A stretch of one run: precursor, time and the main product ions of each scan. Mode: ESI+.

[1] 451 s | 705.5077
(105.0720, 28),(115.0775, 39),(166.1228, 34),(252.9823, 23),(257.0966, 22),(262.1428, 24),(327.1043, 27),(341.0301, 29),(418.2584, 24),(593.3799, 21),(645.2225, 22),(703.4343, 36),(703.5021, 81),(705.5134, 1000)

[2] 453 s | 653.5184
(131.1072, 373),(145.1243, 258),(203.1658, 230),(217.1801, 90),(275.2238, 152),(347.2822, 80),(422.2669, 96),(650.3010, 97),(650.4230, 891),(650.5641, 101),(650.9221, 1000),(651.4213, 432),(651.9256, 110),(653.5184, 271)

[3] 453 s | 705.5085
(97.0610, 105),(161.1340, 82),(190.1079, 71),(303.1832, 63),(384.3299, 86),(433.2131, 102),(448.7771, 60),(450.2841, 75),(515.3519, 60),(653.6019, 88),(672.4333, 72),(673.4260, 77),(703.4047, 75),(705.5065, 1000)

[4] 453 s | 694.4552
(115.0752, 472),(179.1424, 595),(192.1250, 483),(381.2231, 472),(559.3376, 506),(572.5794, 635),(576.3979, 550),(631.0079, 489),(670.8891, 472),(691.4852, 477),(692.0448, 781),(692.4641, 809),(692.4984, 1000),(694.4626, 483)

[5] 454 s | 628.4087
(133.0905, 36),(155.1094, 41),(189.0407, 31),(221.1368, 38),(261.1330, 38),(269.1155, 41),(322.8699, 33),(329.0227, 44),(330.1418, 35),(523.2804, 38),(551.3116, 33),(625.9246, 35),(626.4885, 31),(628.4083, 1000)

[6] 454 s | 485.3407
(137.1299, 780),(145.0942, 538),(189.1661, 674),(233.1530, 613),(245.1560, 697),(274.2030, 553),(405.3531, 606),(410.9065, 629),(425.3433, 939),(439.3491, 561),(442.6605, 561),(465.3566, 666),(482.3629, 1000),(483.3627, 735)

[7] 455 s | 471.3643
(141.0907, 14),(143.1056, 15),(172.9780, 19),(195.1093, 19),(207.1334, 13),(211.1125, 11),(284.8130, 10),(314.2823, 11),(316.1985, 20),(372.2619, 17),(425.1891, 11),(452.8203, 11),(454.4793, 14),(471.3660, 1000)

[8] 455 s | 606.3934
(89.0637, 39),(117.0909, 19),(127.1504, 44),(133.0860, 56),(155.0987, 22),(177.1139, 50),(226.2625, 19),(283.1914, 19),(463.2574, 19),(483.2777, 26),(603.4467, 23),(603.9148, 68),(604.4293, 26),(606.3939, 1000)

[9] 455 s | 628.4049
(171.1055, 43),(177.1088, 48),(187.1440, 93),(188.1057, 60),(221.1363, 57),(274.2261, 51),(290.1662, 48),(318.8552, 57),(415.0478, 64),(505.7850, 56),(570.3103, 45),(607.5519, 45),(626.4488, 61),(628.4095, 1000)

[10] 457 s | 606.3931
(87.0435, 65),(132.1041, 63),(133.0888, 79),(134.0864, 88),(151.0783, 94),(217.1218, 85),(226.2630, 67),(328.3380, 94),(364.3190, 76),(591.0680, 63),(603.4396, 146),(603.9150, 135),(604.4451, 125),(606.3948, 1000)

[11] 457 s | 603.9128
(89.0593, 886),(161.0594, 652),(161.1359, 750),(178.1160, 667),(233.1167, 652),(298.1785, 1000),(349.1980, 674),(429.2826, 750),(480.8169, 689),(562.3608, 947),(573.3927, 901),(574.3965, 689),(595.8950, 773),(601.4031, 864)

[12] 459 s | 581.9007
(189.0463, 415),(220.8735, 718),(313.0171, 388),(313.3130, 394),(333.2445, 463),(357.3503, 399),(515.3301, 441),(521.7612, 436),(540.3604, 564),(551.3393, 404),(565.2321, 479),(573.8900, 883),(580.3987, 436),(581.8944, 1000)

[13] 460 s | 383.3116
(169.1048, 39),(216.9257, 45),(254.1578, 56),(279.0032, 62),(307.3354, 42),(357.2430, 44),(357.2858, 41),(358.8101, 71),(360.7204, 77),(364.2220, 28),(381.2825, 131),(381.3123, 37),(383.3113, 1000)

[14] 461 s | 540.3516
(125.0514, 136),(151.1103, 119),(182.0544, 119),(199.1238, 133),(327.1992, 146),(365.1800, 122),(393.8007, 192),(412.9642, 122),(415.3277, 119),(417.2350, 195),(418.2630, 145),(537.3815, 119),(537.8790, 184),(540.3540, 1000)

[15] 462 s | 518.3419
(128.1514, 243),(133.0804, 208),(149.0222, 198),(166.0915, 200),(264.1385, 233),(311.9633, 146),(349.2345, 158),(361.1493, 178),(367.2767, 170),(372.1909, 196),(400.7212, 206),(424.0743, 206),(483.3697, 154),(516.3458, 1000)

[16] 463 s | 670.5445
(89.0606, 1000),(131.1091, 362),(203.1652, 943),(276.2381, 352),(342.8071, 322),(347.2862, 426),(499.2565, 315),(532.3289, 315),(634.4415, 366),(649.9097, 335),(653.5254, 882),(654.5242, 731),(668.1946, 315),(670.5361, 480)

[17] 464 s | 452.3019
(85.1072, 50),(95.0886, 56),(101.0727, 40),(127.1480, 54),(135.0926, 47),(155.1814, 33),(187.2053, 39),(289.1669, 50),(320.2539, 39),(329.1866, 48),(411.1346, 33),(411.1693, 49),(450.2551, 70),(452.3019, 1000)

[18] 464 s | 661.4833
(125.1004, 159),(217.1350, 131),(235.0836, 137),(277.1428, 125),(283.1872, 118),(339.1869, 166),(342.2202, 122),(359.1914, 120),(391.2278, 120),(619.4675, 119),(621.4370, 162),(659.3995, 166),(659.4533, 179),(661.4856, 1000)

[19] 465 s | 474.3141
(80.9474, 184),(172.1248, 229),(173.1161, 285),(177.1275, 197),(309.1887, 235),(335.1952, 197),(357.2341, 179),(399.1861, 216),(434.2094, 213),(439.3449, 328),(455.3834, 213),(466.7790, 200),(472.7542, 240),(474.3151, 1000)

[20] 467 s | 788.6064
(133.0845, 170),(134.0901, 81),(141.1640, 62),(177.1147, 143),(221.1378, 70),(347.1868, 59),(408.3125, 65),(453.3055, 61),(547.3345, 91),(693.1090, 59),(771.5932, 139),(772.5800, 68),(786.5164, 82),(788.6106, 1000)

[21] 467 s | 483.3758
(187.0972, 108),(213.1677, 51),(223.9580, 49),(227.1357, 117),(240.2467, 94),(318.8923, 50),(343.9039, 98),(368.8848, 49),(388.1912, 62),(463.3434, 60),(473.7105, 51),(481.2163, 50),(481.3513, 193),(483.3745, 1000)

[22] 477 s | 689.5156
(155.1411, 26),(185.1093, 24),(201.1212, 22),(209.0846, 27),(349.2533, 21),(363.2124, 19),(441.2573, 24),(489.3100, 22),(599.4656, 19),(608.0337, 19),(686.4229, 26),(687.4296, 22),(687.4798, 44),(689.5135, 1000)

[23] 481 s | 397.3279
(199.1486, 640),(305.7858, 500),(315.3092, 507),(347.2156, 1000),(355.8176, 426),(395.2510, 426),(395.3166, 537)

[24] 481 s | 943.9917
(119.0497, 120),(175.0325, 109),(227.1294, 148),(233.1721, 135),(285.1880, 178),(385.1408, 176),(389.2247, 115),(415.1566, 143),(469.3194, 140),(539.3959, 112),(790.0881, 254),(869.4829, 168),(909.1346, 112),(943.9946, 1000)

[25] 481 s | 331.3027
(131.0860, 615),(293.2684, 385),(311.3408, 407),(311.8749, 1000),(313.3013, 556),(314.3022, 726),(329.2355, 489)

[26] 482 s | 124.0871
(107.0557, 125),(124.0855, 1000)

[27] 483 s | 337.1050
(187.0104, 86),(244.8510, 74),(254.2520, 110),(291.1547, 90),(293.0728, 159),(293.9802, 50),(300.8058, 138),(329.8893, 41),(335.1638, 48),(335.2230, 107),(337.1007, 1000)

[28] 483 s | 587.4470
(162.9027, 68),(171.1223, 91),(190.9035, 49),(227.1419, 54),(285.8235, 65),(336.2545, 61),(343.2244, 67),(421.3042, 67),(438.3502, 55),(441.2936, 53),(459.2577, 56),(542.7211, 54),(585.4188, 78),(587.4471, 1000)

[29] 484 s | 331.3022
(107.0685, 170),(203.0229, 155),(263.8456, 104),(267.8339, 132),(299.0352, 201),(306.8993, 289),(313.2830, 117),(329.1889, 259),(331.3060, 1000)

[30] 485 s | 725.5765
(131.1069, 604),(145.1247, 323),(149.1163, 681),(203.1644, 1000),(217.1788, 372),(219.1536, 215),(221.1758, 175),(275.2219, 305),(293.2260, 358),(347.2715, 245),(419.3494, 216),(491.3942, 233),(492.3992, 186),(725.5812, 551)

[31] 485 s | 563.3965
(81.0316, 318),(157.1219, 374),(158.1303, 207),(159.1350, 219),(206.1571, 401),(251.1913, 244),(263.1579, 216),(280.2663, 228),(320.9591, 210),(368.2743, 235),(447.3793, 318),(463.3504, 231),(561.3707, 1000),(563.4028, 448)

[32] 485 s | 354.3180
(173.1488, 645),(185.8868, 835),(189.1692, 413),(202.0957, 496),(267.2437, 537),(293.1638, 810),(306.8766, 670),(331.3071, 1000),(332.3100, 364),(349.3158, 513),(350.0818, 281),(352.2737, 860),(354.3231, 835)

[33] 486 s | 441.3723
(123.1146, 182),(191.2031, 55),(233.1923, 260),(240.1505, 90),(240.8815, 145),(259.1765, 160),(271.9346, 50),(282.8426, 47),(287.2429, 172),(340.3391, 203),(366.8928, 188),(439.4185, 258),(441.3756, 1000)

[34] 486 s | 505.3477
(181.0737, 89),(188.0170, 83),(240.1205, 93),(269.8671, 94),(285.7823, 38),(336.0096, 91),(348.8738, 94),(447.7137, 63),(469.3739, 111),(487.2005, 30),(489.4077, 80),(503.3338, 66),(503.3752, 198),(505.3504, 1000)

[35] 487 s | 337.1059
(198.9894, 103),(239.2415, 229),(337.1021, 1000)

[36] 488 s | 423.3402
(158.9722, 81),(219.1729, 61),(242.8434, 86),(405.3329, 38),(408.0215, 60),(409.0114, 31),(421.3434, 84),(423.3368, 1000)

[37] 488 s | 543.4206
(80.9450, 179),(177.1292, 179),(190.9023, 145),(200.0307, 153),(211.1843, 130),(279.9412, 301),(330.3020, 293),(367.2202, 91),(434.2693, 148),(471.8011, 155),(476.3379, 150),(523.7525, 106),(541.4409, 101),(543.4238, 1000)

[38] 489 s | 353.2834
(91.0570, 473),(148.0794, 341),(153.0997, 252),(189.1639, 275),(210.1015, 438),(284.9141, 267),(331.3062, 1000),(349.2968, 442),(353.2880, 554)

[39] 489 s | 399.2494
(107.0815, 102),(109.0987, 92),(149.0234, 199),(150.0262, 112),(187.1412, 125),(211.1451, 99),(220.9653, 97),(238.8420, 92),(282.8958, 88),(301.1314, 232),(337.2684, 83),(370.9052, 97),(381.3429, 84),(399.2503, 1000)

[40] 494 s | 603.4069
(99.0802, 157),(117.0893, 47),(157.1248, 36),(235.1661, 63),(251.1842, 38),(266.1275, 40),(276.8021, 49),(321.1317, 40),(486.1066, 35),(528.3018, 45),(582.9009, 34),(600.9313, 80),(601.4645, 243),(603.4069, 1000)

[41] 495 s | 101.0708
(101.0720, 1000)

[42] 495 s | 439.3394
(111.0834, 848),(147.1162, 982),(177.0515, 473),(233.1518, 482),(259.7922, 607),(273.2294, 714),(282.8171, 491),(302.8327, 473),(338.7420, 553),(346.8019, 750),(382.3162, 616),(395.7549, 1000),(412.8091, 518),(421.3763, 759)

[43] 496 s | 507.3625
(80.9488, 95),(162.9101, 95),(193.1074, 97),(235.1159, 84),(251.1170, 121),(306.9598, 83),(351.2045, 110),(448.0508, 92),(454.8009, 91),(464.6744, 87),(485.9595, 87),(504.3279, 154),(505.3287, 120),(507.3656, 1000)

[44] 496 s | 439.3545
(115.0846, 37),(162.9031, 177),(190.1886, 48),(205.1909, 60),(241.9200, 231),(269.2218, 285),(312.2659, 205),(385.2040, 162),(435.8996, 162),(437.0410, 142),(437.3258, 185),(439.3515, 1000)

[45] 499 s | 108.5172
(99.5148, 1000),(100.0127, 890)

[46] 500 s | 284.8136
(138.0325, 254),(148.9786, 294),(185.0102, 294),(192.8668, 230),(196.9778, 254),(214.9881, 444),(216.1138, 310),(216.9769, 361),(217.0104, 365),(219.9824, 262),(220.9958, 349),(238.0008, 1000),(240.0029, 413),(281.9926, 357)

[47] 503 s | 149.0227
(121.0269, 160),(149.0224, 1000)

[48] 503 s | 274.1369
(174.0811, 244),(206.9767, 316),(212.1619, 271),(214.9896, 484),(219.9913, 351),(237.9953, 511),(256.2593, 213),(272.2559, 1000)

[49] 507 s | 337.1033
(125.0988, 95),(156.1393, 86),(184.8874, 51),(298.0382, 162),(321.3312, 49),(322.1918, 68),(327.1732, 86),(329.8829, 64),(337.1045, 1000)

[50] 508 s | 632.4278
(99.0788, 542),(103.0753, 768),(115.0756, 472),(157.1243, 1000),(177.1463, 564),(211.0947, 556),(219.2124, 592),(267.1837, 761),(303.9922, 549),(322.2202, 733),(483.0190, 789),(598.2546, 500),(621.9366, 521),(630.3994, 549)

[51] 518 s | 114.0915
(114.0554, 198),(114.0926, 1000),(114.1298, 37),(114.2880, 64)

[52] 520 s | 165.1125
(107.0591, 1000),(125.0828, 581)

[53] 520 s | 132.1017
(86.0957, 367),(99.9461, 145),(100.0159, 312),(111.0172, 156),(115.9639, 424),(132.1003, 1000)

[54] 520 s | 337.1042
(196.0956, 144),(254.9002, 136),(277.8718, 95),(335.2221, 174),(337.1069, 1000)

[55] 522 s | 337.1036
(230.8723, 122),(276.8681, 127),(335.2097, 110),(335.2553, 137),(337.1063, 1000)

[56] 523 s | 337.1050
(153.0137, 126),(191.0405, 136),(214.0928, 164),(253.9030, 59),(265.0676, 150),(278.1002, 59),(289.2004, 133),(292.0729, 52),(313.9668, 83),(320.8146, 64),(321.3102, 112),(335.2452, 85),(337.1030, 1000)

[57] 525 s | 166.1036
(107.0605, 241),(123.9385, 110),(124.0871, 1000),(125.0858, 424),(147.9499, 190),(149.0612, 259)

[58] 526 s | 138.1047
(110.0727, 633),(138.1039, 1000)

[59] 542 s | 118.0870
(118.0868, 1000),(118.3332, 77)

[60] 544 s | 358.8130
(133.0316, 770),(190.8989, 1000),(242.8421, 752),(261.0923, 147),(339.2416, 661),(339.8343, 532),(357.2066, 633),(357.2299, 661)

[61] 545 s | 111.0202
(97.0092, 1000)

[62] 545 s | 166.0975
(106.9050, 119),(123.0998, 100),(124.0864, 234),(125.0837, 149),(166.0947, 1000)

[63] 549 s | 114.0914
(86.0612, 50),(114.0905, 1000)

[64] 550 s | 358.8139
(133.9832, 660),(164.0905, 789),(190.9001, 1000),(192.0993, 442),(208.9113, 987),(314.1068, 667),(342.2737, 463),(357.1848, 354),(357.2222, 483),(357.2754, 354)

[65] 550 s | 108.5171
(108.0798, 1000),(108.5215, 908)

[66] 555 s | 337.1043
(279.1404, 199),(292.1616, 197),(319.1314, 42),(335.1562, 168),(337.1023, 1000)

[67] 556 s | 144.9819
(103.9574, 370),(110.9195, 124),(121.9667, 1000),(122.0835, 49),(144.9809, 650)

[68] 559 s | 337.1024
(158.9667, 72),(168.0728, 190),(321.3079, 76),(334.6966, 77),(337.1070, 1000)

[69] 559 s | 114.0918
(113.0711, 120),(114.0904, 1000),(114.1211, 115),(114.2836, 54)

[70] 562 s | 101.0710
(101.0697, 1000)

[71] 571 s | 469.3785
(83.0828, 143),(194.9851, 40),(197.0372, 116),(287.1740, 116),(303.1970, 84),(421.7823, 83),(423.0891, 171),(469.3808, 1000)

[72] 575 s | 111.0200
(90.5044, 339),(99.5085, 336),(100.5081, 102),(108.5191, 690),(109.5159, 1000)

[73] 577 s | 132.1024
(86.0994, 195),(92.0490, 241),(109.0307, 53),(114.9565, 123),(132.0993, 1000)

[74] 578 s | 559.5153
(99.0791, 122),(157.1324, 103),(184.8878, 85),(222.9799, 70),(225.8405, 132),(235.0901, 99),(291.2137, 72),(309.1288, 137),(327.1264, 67),(493.3671, 64),(524.1202, 86),(545.3588, 96),(557.4046, 127),(559.5137, 1000)

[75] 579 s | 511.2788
(107.9660, 165),(142.9377, 1000),(160.9462, 276),(254.0970, 124),(259.0466, 154),(310.0254, 139),(312.8926, 169),(383.0310, 167),(426.8130, 137),(455.0024, 192),(497.3987, 128),(508.3633, 182),(509.4132, 186),(511.2864, 335)

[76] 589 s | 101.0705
(100.1143, 169),(101.0706, 1000),(101.5027, 35)

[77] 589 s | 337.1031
(101.0580, 119),(125.0183, 102),(169.1549, 41),(268.8518, 140),(320.2796, 47),(335.2158, 87),(337.1031, 1000)

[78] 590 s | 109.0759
(109.0779, 1000),(109.0988, 204)

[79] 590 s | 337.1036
(318.9627, 83),(319.2986, 132),(335.1599, 159),(335.2031, 95),(335.2503, 140),(337.1040, 1000)

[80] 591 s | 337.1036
(80.9466, 133),(90.9766, 229),(318.9578, 164),(335.1775, 178),(335.2231, 142),(337.1021, 1000)

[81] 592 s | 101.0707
(101.0725, 1000)

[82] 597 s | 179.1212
(93.0681, 557),(138.0914, 902),(139.0920, 159),(140.0889, 1000),(161.0660, 884)

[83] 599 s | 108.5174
(74.9363, 342),(79.0151, 433),(87.0033, 468),(88.0255, 441),(89.0035, 252),(89.9615, 305),(96.0100, 210),(97.0100, 737),(97.0283, 640),(98.0132, 1000),(100.0156, 408),(100.0312, 439),(101.0127, 225),(106.0205, 219)

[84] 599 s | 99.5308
(79.0174, 986),(82.0128, 145),(87.0026, 653),(88.0051, 384),(88.0228, 815),(89.0014, 572),(92.9478, 160),(97.0080, 1000),(97.0286, 784),(97.9925, 191),(98.0069, 249),(98.0277, 183)

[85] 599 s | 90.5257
(78.0027, 66),(79.0166, 605),(88.0231, 1000)

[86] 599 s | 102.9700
(84.9593, 1000),(85.9627, 59),(88.0224, 491),(90.0189, 89),(97.0285, 216),(102.9690, 181)

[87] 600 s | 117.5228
(95.9484, 844),(98.9559, 906),(99.0039, 687),(99.9551, 541),(107.9487, 740),(115.9637, 948),(115.9939, 1000)

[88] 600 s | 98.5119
(79.0169, 66),(87.0050, 1000),(88.0047, 103),(88.0243, 625),(89.0028, 73),(90.9487, 121),(96.0073, 167)

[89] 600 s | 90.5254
(79.0175, 757),(87.0081, 276),(88.0240, 1000),(89.0167, 218)

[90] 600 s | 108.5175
(77.0186, 170),(80.9938, 100),(86.0055, 260),(87.0032, 1000),(88.0054, 178),(88.0228, 516),(90.9453, 290),(96.0107, 646),(97.0262, 172),(98.0129, 590),(100.9566, 77),(104.0132, 183),(105.0007, 194),(106.9236, 86)

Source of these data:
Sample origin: Homo sapiens
MS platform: maXis
Preparation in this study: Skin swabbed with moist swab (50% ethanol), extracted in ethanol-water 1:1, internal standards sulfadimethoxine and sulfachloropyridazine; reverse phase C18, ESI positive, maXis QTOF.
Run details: material: facial skin swab; method: C18 reverse phase, ESI positive, maXis; extract: ethanol-water 1:1; clinical group: healthy
Data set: Shiseido skin samples
